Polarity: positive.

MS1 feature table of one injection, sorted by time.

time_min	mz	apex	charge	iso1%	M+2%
3.81	587.664	1.1e1	-	-	-
3.81	675.102	2.1e1	-	-	-
3.81	724.046	1.9e1	-	-	-
3.81	924.141	1.6e1	2	112	-
3.81	925.157	9.5e0	-	-	-
3.83	177.063	1.1e1	-	-	-
3.84	727.206	3.0e1	-	-	-
3.84	407.182	1.0e1	-	-	-
3.85	186.961	2.1e1	-	-	-
3.86	609.109	1.7e1	-	-	-
3.86	145.935	1.1e1	-	-	-
3.87	141.963	2.6e1	-	-	-
3.87	585.154	2.0e1	-	-	-
3.88	548.155	2.4e1	-	-	-
3.90	141.966	3.3e1	-	-	-
3.91	723.094	2.6e1	-	-	-
3.92	1274.245	5.0e1	-	-	-
3.92	609.158	4.2e1	-	-	-
3.92	667.095	2.6e1	-	-	-
3.92	625.160	1.2e1	-	-	-
3.92	102.014	9.1e0	-	-	-
3.93	627.164	3.2e1	-	-	-
3.93	662.086	1.6e1	-	-	-
3.94	666.081	2.6e1	-	-	-
3.94	545.049	2.3e1	-	-	-
3.96	130.013	1.2e1	-	-	-
3.97	757.229	2.7e1	-	-	-
3.97	640.285	2.6e1	-	-	-
3.97	365.145	1.5e1	-	-	-
3.97	182.984	1.0e1	-	-	-
3.98	422.165	5.1e1	-	-	-
4.00	154.999	1.2e1	-	-	-
4.02	111.991	1.2e1	-	-	-
4.02	100.511	9.1e0	-	-	-
4.03	337.059	4.6e1	-	-	-
4.03	209.162	3.1e1	-	-	-
4.04	114.976	9.1e0	-	-	-
4.05	330.557	2.7e1	-	-	-
4.05	669.090	1.1e1	-	-	-
4.06	1695.484	5.1e1	-	-	-
